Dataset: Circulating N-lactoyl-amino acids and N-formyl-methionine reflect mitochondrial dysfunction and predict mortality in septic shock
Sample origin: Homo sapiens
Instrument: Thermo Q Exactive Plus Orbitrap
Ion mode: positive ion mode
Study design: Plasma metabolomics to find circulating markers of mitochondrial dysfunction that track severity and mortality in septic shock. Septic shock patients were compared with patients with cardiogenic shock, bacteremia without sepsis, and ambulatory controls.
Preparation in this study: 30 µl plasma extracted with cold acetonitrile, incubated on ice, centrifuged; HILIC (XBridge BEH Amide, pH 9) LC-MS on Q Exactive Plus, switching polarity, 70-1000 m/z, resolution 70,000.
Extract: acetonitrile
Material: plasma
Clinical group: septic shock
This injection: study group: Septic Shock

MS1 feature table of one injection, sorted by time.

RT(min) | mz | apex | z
2.16 | 609.388 | 5.3e4 | -
2.16 | 266.173 | 4.8e4 | -
2.16 | 565.362 | 4.8e4 | -
2.16 | 142.869 | 4.7e4 | -
2.16 | 81.053 | 4.4e4 | -
2.16 | 299.122 | 4.3e4 | -
2.16 | 355.263 | 4.3e4 | -
2.16 | 241.180 | 4.3e4 | -
2.18 | 271.242 | 3.2e5 | 1
2.18 | 98.060 | 2.0e5 | -
2.18 | 124.897 | 1.7e5 | -
2.18 | 505.277 | 9.4e4 | -
2.18 | 708.239 | 7.1e4 | -
2.18 | 123.047 | 6.3e4 | -
2.18 | 710.237 | 5.8e4 | -
2.18 | 510.356 | 5.4e4 | -
2.18 | 416.264 | 4.6e4 | -
2.20 | 104.071 | 1.1e6 | 1
2.20 | 205.122 | 1.1e6 | 1
2.20 | 411.171 | 7.0e5 | 1
2.20 | 268.191 | 6.1e5 | 1
2.20 | 222.149 | 5.9e5 | 1
2.20 | 194.104 | 3.4e5 | -
2.20 | 99.044 | 2.2e5 | -
2.20 | 274.119 | 2.0e5 | -
2.20 | 423.275 | 2.0e5 | -
2.20 | 379.248 | 1.6e5 | 2
2.20 | 340.248 | 1.5e5 | -
2.20 | 546.354 | 8.1e4 | -
2.20 | 245.115 | 7.8e4 | -
2.20 | 489.816 | 6.9e4 | -
2.20 | 220.061 | 6.0e4 | -
2.20 | 366.264 | 6.0e4 | -
2.20 | 335.223 | 5.9e4 | -
2.20 | 321.121 | 5.6e4 | -
2.20 | 211.108 | 5.6e4 | -
2.20 | 661.286 | 5.4e4 | -
2.20 | 262.092 | 5.1e4 | -
2.20 | 202.144 | 4.7e4 | -
2.20 | 107.049 | 4.5e4 | -
2.20 | 533.341 | 4.4e4 | -
2.22 | 169.097 | 1.2e6 | 1
2.22 | 167.074 | 2.5e5 | -
2.22 | 465.332 | 2.2e5 | 1
2.22 | 401.262 | 1.9e5 | -
2.22 | 126.895 | 1.8e5 | -
2.22 | 159.117 | 1.4e5 | -
2.22 | 195.113 | 9.1e4 | -
2.22 | 154.063 | 8.5e4 | -
2.22 | 696.437 | 8.5e4 | -
2.22 | 87.044 | 7.8e4 | -
2.22 | 442.353 | 6.0e4 | -
2.22 | 550.386 | 5.6e4 | -
2.22 | 123.092 | 5.4e4 | -
2.22 | 241.157 | 4.9e4 | -
2.22 | 139.988 | 4.5e4 | -
2.24 | 71.049 | 5.6e4 | -
2.24 | 166.086 | 5.3e4 | -
2.28 | 130.159 | 3.1e5 | 1
2.28 | 177.066 | 3.0e5 | -
2.28 | 471.197 | 2.0e5 | -
2.28 | 127.087 | 1.7e5 | -
2.28 | 130.086 | 1.3e5 | -
2.28 | 361.921 | 1.2e5 | -
2.28 | 470.288 | 7.2e4 | -
2.28 | 318.153 | 7.0e4 | -
2.28 | 327.217 | 5.2e4 | -
2.28 | 450.052 | 4.8e4 | -
2.28 | 784.489 | 4.3e4 | -
2.30 | 328.248 | 5.3e5 | 1
2.30 | 597.287 | 3.0e5 | 1
2.30 | 544.339 | 2.6e5 | -
2.30 | 445.288 | 1.7e5 | 2
2.30 | 90.536 | 1.4e5 | -
2.30 | 482.323 | 1.2e5 | -
2.30 | 745.276 | 1.2e5 | -
2.30 | 473.194 | 9.2e4 | -
2.30 | 362.386 | 9.0e4 | -
2.30 | 438.298 | 8.3e4 | -
2.30 | 80.364 | 7.7e4 | -
2.30 | 431.315 | 7.4e4 | -
2.30 | 281.186 | 7.4e4 | -
2.30 | 318.255 | 7.4e4 | -
2.30 | 680.269 | 6.6e4 | -
2.30 | 181.579 | 5.9e4 | -
2.30 | 447.293 | 5.3e4 | -
2.30 | 747.322 | 4.5e4 | -
2.32 | 318.161 | 2.5e5 | -
2.32 | 154.050 | 2.5e5 | -
2.32 | 542.322 | 6.7e4 | -
2.32 | 317.056 | 5.9e4 | -
2.32 | 94.065 | 4.7e4 | -
2.32 | 502.292 | 4.7e4 | -
2.32 | 182.081 | 4.5e4 | -
2.34 | 400.107 | 6.3e5 | 1
2.34 | 175.048 | 4.9e5 | 1
2.34 | 136.039 | 4.6e5 | 1
2.34 | 344.140 | 2.7e5 | 1
2.34 | 261.089 | 2.6e5 | -
2.34 | 362.188 | 1.4e5 | 1
2.34 | 362.108 | 1.3e5 | -
2.34 | 261.104 | 9.4e4 | -
2.34 | 362.228 | 8.9e4 | -
2.34 | 267.097 | 8.5e4 | -
2.34 | 238.107 | 7.5e4 | -
2.34 | 406.116 | 6.6e4 | -
2.34 | 327.158 | 4.8e4 | -
2.36 | 484.363 | 6.2e5 | -
2.36 | 74.096 | 5.6e5 | -
2.36 | 518.321 | 3.3e5 | -
2.36 | 317.149 | 2.6e5 | -
2.36 | 467.301 | 1.4e5 | 2
2.36 | 104.992 | 1.2e5 | -
2.36 | 241.093 | 1.2e5 | -
2.36 | 147.003 | 6.7e4 | -
2.36 | 534.296 | 6.4e4 | -
2.36 | 104.107 | 5.8e4 | -
2.36 | 147.076 | 5.6e4 | -
2.36 | 403.177 | 5.2e4 | -
2.36 | 472.200 | 4.6e4 | -
2.36 | 128.954 | 4.3e4 | -
2.38 | 199.001 | 4.5e5 | -
2.38 | 362.170 | 4.0e5 | -
2.38 | 446.290 | 2.2e5 | -
2.38 | 489.316 | 1.4e5 | -
2.38 | 160.097 | 1.0e5 | -
2.38 | 194.081 | 9.5e4 | -
2.38 | 319.164 | 5.6e4 | -
2.38 | 360.135 | 4.4e4 | -
2.38 | 108.044 | 4.3e4 | -
2.38 | 162.055 | 4.3e4 | -
2.40 | 151.061 | 1.6e5 | -
2.40 | 499.001 | 1.4e5 | -
2.40 | 591.352 | 9.1e4 | 1
2.40 | 494.285 | 5.3e4 | -
2.42 | 129.066 | 1.2e5 | -
2.42 | 463.317 | 9.4e4 | -
2.42 | 243.134 | 4.9e4 | -
2.42 | 390.285 | 4.2e4 | -
2.44 | 274.183 | 5.5e5 | 1
2.44 | 494.324 | 4.5e5 | 1
2.44 | 482.361 | 3.2e5 | 1
2.44 | 485.367 | 1.9e5 | -
2.44 | 414.321 | 1.4e5 | -
2.44 | 134.081 | 1.4e5 | -
2.44 | 319.129 | 1.3e5 | -
2.44 | 276.200 | 1.2e5 | -
2.44 | 468.307 | 1.0e5 | -
2.44 | 757.271 | 1.0e5 | 1
2.44 | 511.327 | 9.9e4 | -
2.44 | 416.336 | 9.5e4 | -
2.44 | 480.308 | 9.0e4 | -
2.44 | 607.347 | 6.8e4 | -
2.44 | 257.157 | 6.3e4 | -
2.44 | 478.293 | 5.9e4 | -
2.44 | 529.293 | 5.9e4 | -
2.44 | 176.071 | 5.4e4 | -
2.44 | 106.086 | 4.9e4 | -
2.44 | 504.342 | 4.9e4 | -
2.44 | 235.173 | 4.8e4 | -
2.44 | 578.405 | 4.6e4 | -
2.44 | 177.112 | 4.5e4 | -
2.46 | 931.049 | 5.5e5 | -
2.46 | 74.096 | 5.1e5 | -
2.46 | 500.095 | 2.0e5 | 1
2.46 | 933.047 | 1.5e5 | 1
2.46 | 412.305 | 1.2e5 | -
2.46 | 338.232 | 9.6e4 | -
2.46 | 454.293 | 8.0e4 | -
2.46 | 109.032 | 7.6e4 | -
2.46 | 592.320 | 5.3e4 | -
2.48 | 132.988 | 4.8e5 | -
2.48 | 522.223 | 2.2e5 | 1
2.48 | 384.274 | 1.4e5 | -
2.48 | 816.180 | 1.3e5 | 1
2.48 | 811.464 | 1.3e5 | 1
2.48 | 912.066 | 1.1e5 | -
2.48 | 387.294 | 1.0e5 | -
2.48 | 947.022 | 7.5e4 | -
2.48 | 753.168 | 5.9e4 | -
2.48 | 277.118 | 5.7e4 | -
2.48 | 525.389 | 5.0e4 | -
2.48 | 596.250 | 5.0e4 | -
2.48 | 739.152 | 5.0e4 | -
2.50 | 100.050 | 1.0e5 | -
2.50 | 356.243 | 6.7e4 | -
2.54 | 97.011 | 7.4e4 | -
2.54 | 134.985 | 6.4e4 | -
2.54 | 184.108 | 6.0e4 | -
2.56 | 96.044 | 3.9e5 | -
2.56 | 462.202 | 3.0e5 | 1
2.56 | 513.090 | 1.9e5 | 1
2.56 | 267.055 | 9.9e4 | -
2.56 | 252.044 | 9.3e4 | -
2.56 | 462.267 | 8.1e4 | -
2.56 | 108.068 | 5.8e4 | -
2.56 | 478.353 | 5.2e4 | -
2.56 | 574.315 | 5.2e4 | -
2.56 | 73.076 | 4.5e4 | -
2.58 | 510.354 | 1.1e6 | 1
2.58 | 909.067 | 9.6e5 | 1
2.58 | 533.325 | 8.1e5 | 1
2.58 | 156.011 | 7.6e5 | -
2.58 | 132.988 | 6.5e5 | -
2.58 | 302.232 | 5.2e5 | 1
2.58 | 74.096 | 5.0e5 | -
2.58 | 312.217 | 4.5e5 | -
2.58 | 295.061 | 4.4e5 | -
2.58 | 386.290 | 4.1e5 | -
2.58 | 153.048 | 4.0e5 | -
2.58 | 906.352 | 3.2e5 | -
2.58 | 459.027 | 2.9e5 | -
2.58 | 223.065 | 2.8e5 | -
2.58 | 388.305 | 2.5e5 | 1
2.58 | 932.051 | 2.1e5 | -
2.58 | 498.288 | 1.4e5 | -
2.58 | 107.060 | 1.3e5 | -
2.58 | 158.092 | 1.3e5 | -
2.58 | 139.032 | 1.2e5 | -
2.58 | 119.060 | 1.1e5 | -
2.58 | 96.056 | 9.7e4 | -
2.58 | 113.757 | 9.4e4 | -
2.58 | 206.038 | 6.7e4 | -
2.58 | 347.160 | 6.3e4 | -
2.58 | 195.070 | 6.1e4 | -
2.58 | 120.068 | 5.8e4 | -
2.58 | 457.000 | 5.5e4 | -
2.58 | 158.007 | 4.9e4 | -
2.58 | 481.281 | 4.8e4 | -
2.58 | 232.064 | 4.5e4 | -
2.58 | 288.119 | 4.4e4 | -
2.58 | 519.252 | 4.3e4 | -
2.60 | 102.066 | 5.9e5 | -
2.60 | 305.157 | 1.4e5 | -
2.60 | 492.343 | 9.1e4 | -
2.60 | 152.016 | 8.3e4 | -
2.60 | 85.028 | 7.5e4 | -
2.60 | 107.085 | 4.3e4 | -
2.62 | 172.040 | 1.9e5 | -
2.62 | 367.209 | 6.0e4 | -
2.62 | 95.060 | 5.1e4 | -
2.62 | 373.187 | 4.7e4 | -
2.62 | 122.070 | 4.6e4 | -
2.64 | 86.060 | 5.5e5 | -
2.64 | 127.087 | 1.4e5 | -
2.64 | 141.048 | 8.6e4 | -
2.64 | 432.351 | 8.0e4 | -
2.64 | 595.165 | 6.3e4 | -
2.64 | 178.035 | 4.9e4 | -
2.64 | 128.028 | 4.8e4 | -
2.66 | 132.989 | 5.9e5 | -
2.66 | 218.007 | 7.2e4 | -
2.66 | 155.154 | 4.5e4 | -
2.68 | 150.058 | 4.9e5 | 1
2.68 | 101.017 | 4.0e5 | -
2.68 | 516.299 | 2.1e5 | 1
2.68 | 151.032 | 7.0e4 | -
2.68 | 455.369 | 5.5e4 | -
2.68 | 295.050 | 4.6e4 | -
2.68 | 81.053 | 4.5e4 | -
2.70 | 116.071 | 7.6e5 | -
2.70 | 211.119 | 3.7e5 | -
2.70 | 455.071 | 3.3e5 | -
2.70 | 113.071 | 5.6e4 | -
2.70 | 318.170 | 5.1e4 | -
2.70 | 195.022 | 4.6e4 | -
2.72 | 112.039 | 8.3e4 | -
2.72 | 262.955 | 7.0e4 | -
2.74 | 289.220 | 9.7e5 | -
2.74 | 167.093 | 6.2e5 | 1
2.74 | 300.217 | 6.0e5 | 1
2.74 | 358.259 | 5.6e5 | 1
2.74 | 132.989 | 5.6e5 | -
2.74 | 80.049 | 5.4e5 | -
2.74 | 114.091 | 5.2e5 | -
2.74 | 455.011 | 4.2e5 | -
2.74 | 325.051 | 2.5e5 | -
2.74 | 166.043 | 1.7e5 | -
2.74 | 100.050 | 1.3e5 | -
2.74 | 112.021 | 1.2e5 | -
2.74 | 601.284 | 1.2e5 | -
2.74 | 330.227 | 1.2e5 | -
2.74 | 526.333 | 1.1e5 | 2
2.74 | 449.309 | 8.9e4 | -
2.74 | 454.985 | 7.1e4 | -
2.74 | 460.032 | 6.5e4 | -
2.74 | 593.374 | 6.3e4 | -
2.74 | 100.482 | 5.3e4 | -
2.74 | 454.713 | 5.1e4 | -
2.74 | 97.076 | 5.0e4 | -
2.76 | 591.318 | 1.1e5 | -
2.76 | 817.291 | 7.4e4 | -
2.76 | 504.320 | 7.2e4 | -
2.76 | 157.015 | 5.6e4 | -
2.76 | 102.055 | 5.4e4 | -
2.78 | 124.022 | 1.3e5 | -
2.78 | 548.346 | 1.3e5 | -
2.78 | 178.043 | 9.6e4 | -
2.78 | 290.230 | 8.8e4 | -
2.78 | 499.292 | 6.1e4 | -
2.78 | 140.082 | 5.1e4 | -
2.78 | 127.050 | 4.3e4 | -
2.79 | 146.081 | 3.6e5 | -
2.79 | 512.335 | 1.3e5 | -
2.79 | 204.134 | 6.9e4 | -
2.79 | 170.092 | 4.4e4 | -
2.81 | 128.082 | 3.1e5 | -
2.81 | 907.352 | 9.7e4 | -
2.81 | 245.096 | 7.2e4 | -
2.81 | 335.160 | 4.3e4 | -
2.81 | 81.070 | 4.3e4 | -
2.83 | 479.014 | 4.3e5 | 1
2.83 | 600.281 | 2.9e5 | -
2.83 | 271.165 | 2.2e5 | -
2.83 | 303.170 | 2.0e5 | -
2.83 | 248.168 | 1.4e5 | -
2.83 | 570.861 | 1.4e5 | -
2.83 | 748.453 | 1.4e5 | 1
2.83 | 464.181 | 9.7e4 | -
2.83 | 290.223 | 9.5e4 | -
2.83 | 235.119 | 7.8e4 | -
2.83 | 167.074 | 7.8e4 | -
2.83 | 230.140 | 7.4e4 | -
2.83 | 697.425 | 5.9e4 | -
2.83 | 212.103 | 5.3e4 | -
2.83 | 135.997 | 5.1e4 | -
2.83 | 811.667 | 4.5e4 | -
2.85 | 80.049 | 4.5e5 | -
2.85 | 465.332 | 1.9e5 | -
2.85 | 137.046 | 1.2e5 | -
2.85 | 291.253 | 1.2e5 | -
2.85 | 480.213 | 8.9e4 | -
2.85 | 548.848 | 7.8e4 | -
2.85 | 430.612 | 7.2e4 | -
2.85 | 735.440 | 6.8e4 | -
2.85 | 115.050 | 6.7e4 | -
2.85 | 229.143 | 5.8e4 | -
2.85 | 782.569 | 5.7e4 | -
2.85 | 118.069 | 5.5e4 | -
2.85 | 913.062 | 5.0e4 | -
2.85 | 100.069 | 4.4e4 | -
2.87 | 492.993 | 1.0e6 | 1
2.87 | 614.385 | 1.8e5 | -
2.87 | 292.166 | 1.4e5 | -
2.87 | 491.166 | 1.3e5 | -
2.87 | 99.957 | 1.1e5 | -
2.87 | 942.307 | 1.1e5 | -
2.87 | 161.092 | 9.2e4 | -
2.87 | 135.080 | 5.5e4 | -
2.87 | 745.306 | 5.4e4 | -
2.89 | 926.333 | 1.1e6 | 1
2.89 | 585.267 | 7.0e5 | -
2.89 | 570.359 | 2.0e5 | -
2.89 | 143.082 | 1.9e5 | -
2.89 | 592.372 | 1.8e5 | 2
2.89 | 450.348 | 1.2e5 | -
2.89 | 313.218 | 1.0e5 | -
2.89 | 317.113 | 1.0e5 | -
2.89 | 159.092 | 8.8e4 | -
2.89 | 95.085 | 7.7e4 | -
2.89 | 572.399 | 7.4e4 | -
2.89 | 743.291 | 6.3e4 | -
2.89 | 345.227 | 6.1e4 | -
2.89 | 243.134 | 5.9e4 | -
2.89 | 511.384 | 5.8e4 | -
2.89 | 102.400 | 5.4e4 | -
2.89 | 301.138 | 5.2e4 | -
2.89 | 175.148 | 5.1e4 | -
2.89 | 102.924 | 4.8e4 | -
2.89 | 334.124 | 4.6e4 | -
2.89 | 183.074 | 4.3e4 | -
2.91 | 360.274 | 3.3e5 | 1
2.91 | 201.102 | 1.9e5 | -
2.91 | 205.097 | 1.1e5 | -
2.91 | 412.285 | 1.0e5 | -
2.91 | 639.364 | 8.4e4 | -
2.91 | 346.241 | 6.0e4 | -
2.91 | 245.186 | 5.9e4 | -
2.91 | 155.070 | 4.5e4 | -
2.93 | 696.421 | 1.2e5 | -
2.93 | 139.988 | 6.7e4 | -
2.95 | 101.017 | 5.5e5 | -
2.95 | 448.306 | 3.0e5 | -
2.95 | 91.054 | 3.0e5 | -
2.95 | 477.213 | 2.7e5 | 1
2.95 | 586.275 | 2.7e5 | -
2.95 | 229.097 | 1.7e5 | -
2.95 | 157.975 | 9.1e4 | -
2.95 | 107.085 | 8.5e4 | -
2.95 | 92.037 | 8.5e4 | -
2.95 | 407.225 | 7.8e4 | -
2.95 | 161.132 | 7.6e4 | -
2.95 | 466.317 | 7.6e4 | -
2.95 | 130.065 | 7.2e4 | -
2.95 | 159.117 | 7.1e4 | -
2.95 | 718.404 | 6.4e4 | -
2.95 | 135.117 | 6.2e4 | -
2.95 | 122.096 | 5.8e4 | -
2.95 | 455.327 | 5.1e4 | -
2.95 | 178.035 | 4.8e4 | -
